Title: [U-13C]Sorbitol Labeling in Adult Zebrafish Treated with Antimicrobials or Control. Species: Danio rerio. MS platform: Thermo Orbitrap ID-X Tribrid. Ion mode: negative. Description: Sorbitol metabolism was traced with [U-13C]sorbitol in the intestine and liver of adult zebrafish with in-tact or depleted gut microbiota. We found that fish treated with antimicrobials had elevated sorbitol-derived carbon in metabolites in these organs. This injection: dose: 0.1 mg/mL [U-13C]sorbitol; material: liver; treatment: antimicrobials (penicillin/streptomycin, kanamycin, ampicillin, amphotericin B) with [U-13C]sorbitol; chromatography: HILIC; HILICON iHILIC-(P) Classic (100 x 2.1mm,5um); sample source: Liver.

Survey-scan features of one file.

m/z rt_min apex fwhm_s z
166.054 5.30 3.0e3 18 -
136.863 5.30 2.6e3 7 -
217.003 5.31 3.3e4 15 -
149.045 5.31 9.8e3 7 -
113.989 5.32 2.6e3 9 -
111.020 5.32 2.6e3 7 -
112.999 5.33 5.1e3 8 -
134.866 5.33 4.6e3 6 -
301.056 5.34 1.4e4 5 1
144.066 5.34 2.5e3 6 -
114.019 5.34 2.4e3 22 -
201.113 5.34 2.4e3 7 -
74.025 5.35 4.4e3 8 -
121.031 5.36 4.5e3 12 -
137.024 5.36 2.8e3 5 -
116.035 5.37 2.0e4 4 1
131.091 5.37 1.7e4 11 1
189.077 5.37 9.5e3 5 1
171.070 5.37 3.6e3 3 -
133.050 5.37 3.2e3 6 -
201.113 5.37 2.5e3 2 -
127.001 5.38 1.7e4 5 -
256.043 5.38 4.3e3 5 -
157.087 5.38 3.4e3 8 -
130.090 5.39 4.6e3 11 -
173.424 5.39 3.0e3 6 -
127.077 5.40 4.7e4 5 1
130.090 5.40 6.2e3 12 -
145.014 5.41 3.8e3 6 -
191.019 5.41 3.4e3 5 -
106.041 5.42 2.4e3 10 -
130.089 5.43 7.4e3 11 -
88.004 5.44 2.7e3 5 -
145.050 5.45 1.0e4 5 -
209.969 5.46 7.7e3 10 -
150.889 5.47 7.4e3 15 -
87.004 5.47 2.4e3 7 -
151.043 5.48 4.3e3 18 -
174.934 5.48 2.8e3 9 -
254.981 5.49 5.7e3 6 -
132.923 5.49 4.2e3 11 -
144.030 5.50 3.3e3 8 -
79.957 5.50 2.7e3 10 -
117.019 5.51 1.1e4 4 -
147.030 5.52 5.7e3 10 -
78.959 5.53 2.6e3 5 -
88.041 5.54 3.4e3 4 -
117.019 5.55 1.1e4 4 -
115.041 5.55 2.4e3 5 -
166.054 5.56 4.2e3 18 -
232.045 5.56 3.0e3 8 -
120.038 5.57 2.5e4 8 -
133.015 5.58 7.1e3 6 -
199.170 5.58 2.9e3 49 -
156.005 5.58 2.4e3 16 -
120.038 5.59 1.9e4 4 -
114.936 5.61 1.1e4 12 -
256.236 5.64 4.8e3 91 -
160.935 5.64 3.1e3 21 -
109.041 5.64 2.8e3 9 -
75.009 5.65 1.1e4 5 -
105.017 5.65 4.6e3 20 -
173.424 5.65 2.9e3 9 -
102.056 5.68 2.6e4 8 1
135.045 5.68 2.7e3 13 -
75.009 5.69 2.2e4 7 -
104.021 5.69 2.3e3 14 -
121.031 5.70 4.7e4 24 -
151.061 5.70 3.2e3 12 -
105.018 5.70 2.9e3 7 -
189.040 5.71 3.3e4 8 -
146.046 5.71 1.9e4 7 -
114.936 5.71 1.1e4 4 -
179.056 5.71 4.5e3 12 -
181.048 5.71 3.1e3 8 -
138.987 5.71 2.8e3 27 -
105.019 5.71 2.4e3 17 -
147.030 5.72 8.9e3 15 -
132.066 5.72 3.3e3 10 -
82.041 5.72 3.2e3 8 -
111.020 5.72 3.0e3 8 -
73.030 5.73 5.2e4 2 -
112.052 5.73 1.8e4 64 -
88.041 5.73 3.2e3 2 -
120.038 5.75 2.3e4 5 -
265.115 5.75 3.5e3 13 -
156.998 5.76 4.8e3 43 -
110.024 5.76 3.7e3 11 -
129.019 5.76 3.3e3 42 -
74.025 5.77 2.7e3 11 -
166.054 5.79 4.6e3 4 -
164.057 5.79 2.4e3 9 -
120.035 5.80 5.8e3 25 -
123.027 5.80 3.8e3 21 -
155.005 5.80 2.9e3 34 -
87.045 5.80 2.5e3 12 -
147.030 5.81 9.5e3 10 -
125.899 5.81 5.3e3 15 -
109.040 5.81 3.7e3 57 -
101.061 5.82 8.7e3 50 -
148.043 5.82 6.4e3 2 -
159.066 5.82 3.9e3 24 -
187.072 5.82 3.3e3 7 -
154.087 5.82 2.4e3 13 -
116.973 5.83 3.2e3 14 -
125.900 5.84 1.4e4 9 -
88.004 5.85 6.2e3 28 -
156.005 5.85 3.1e3 22 -
94.925 5.85 2.6e3 17 -
294.179 5.85 2.5e3 25 -
73.030 5.86 5.5e4 4 -
135.030 5.86 3.1e3 22 -
136.863 5.86 3.1e3 6 -
129.092 5.86 2.9e3 68 -
174.957 5.87 2.5e4 25 -
270.102 5.87 1.4e4 56 -
116.928 5.87 1.1e4 11 -
101.025 5.87 6.4e3 4 -
92.928 5.87 6.4e3 11 -
194.905 5.87 3.5e3 11 -
136.991 5.87 2.6e3 36 -
150.042 5.87 2.4e3 5 -
389.291 5.88 2.7e3 45 -
87.004 5.88 2.6e3 5 -
96.970 5.89 2.1e4 29 -
119.947 5.89 1.5e4 24 -
151.043 5.89 6.4e3 6 -
76.970 5.89 5.6e3 34 -
226.996 5.89 4.8e3 23 -
166.054 5.89 3.7e3 10 -
171.139 5.89 3.0e3 39 -
73.030 5.90 5.4e4 2 -
134.895 5.90 2.6e4 8 -
136.891 5.90 5.3e3 7 -
78.959 5.90 5.3e3 25 -
87.045 5.90 4.2e3 31 -
115.076 5.90 3.8e3 27 -
179.046 5.91 4.3e3 112 -
148.044 5.92 5.2e4 7 1
215.082 5.92 2.8e3 7 -
80.917 5.93 1.9e4 8 -
151.043 5.93 4.8e3 43 -
99.009 5.93 2.4e3 24 -
78.919 5.94 1.7e4 10 -
172.958 5.94 3.4e3 56 -
203.082 5.95 2.4e4 10 1
99.020 5.95 8.3e3 40 -
202.079 5.95 6.8e3 174 -
75.009 5.95 6.2e3 8 -
284.267 5.95 2.7e3 62 -
127.015 5.96 6.4e3 94 -
116.036 5.96 3.3e3 17 -
146.969 5.96 2.5e3 17 -
178.815 5.97 3.6e3 5 -
111.020 5.98 3.1e3 5 -
73.030 6.00 4.5e4 2 -
125.900 6.00 1.6e4 5 -
119.037 6.01 2.6e4 19 -
141.019 6.01 1.4e4 4 -
114.936 6.01 1.3e4 9 -
146.968 6.01 6.0e3 3 -
106.041 6.01 3.5e3 30 -
172.959 6.02 2.8e3 5 -
76.970 6.04 3.9e3 2 -
226.997 6.04 2.8e3 6 -
121.031 6.05 1.3e4 13 -
114.936 6.05 1.2e4 2 -
109.041 6.05 2.5e3 4 -
146.082 6.05 2.4e3 8 -
141.013 6.06 2.4e3 5 -
141.020 6.07 9.7e3 30 -
147.030 6.10 4.1e3 10 -
120.038 6.11 2.9e4 17 -
116.072 6.12 3.5e4 3 -
102.056 6.12 3.2e3 4 -
143.036 6.12 2.6e3 4 -
196.059 6.13 5.3e3 8 -
173.424 6.13 2.8e3 6 -
88.004 6.14 2.5e3 12 -
114.936 6.16 1.6e4 15 -
154.087 6.17 2.5e3 70 -
147.030 6.21 4.2e3 11 -
125.900 6.22 2.1e4 11 -
166.054 6.22 2.7e3 6 -
169.849 6.23 2.7e3 30 -
149.944 6.24 3.4e3 59 -
128.035 6.25 1.6e4 15 1
173.423 6.26 3.0e3 35 -
82.041 6.27 4.1e3 4 -
198.074 6.27 3.6e3 10 -
131.036 6.27 2.5e3 7 -
166.054 6.28 2.7e3 7 -
111.020 6.28 2.5e3 4 -
113.989 6.29 3.4e3 8 -
124.041 6.29 3.3e3 8 -
282.084 6.31 1.8e4 8 1
116.074 6.31 7.1e3 8 -
157.123 6.32 2.6e4 34 -
147.030 6.32 3.8e3 4 -
89.026 6.32 2.4e3 20 -
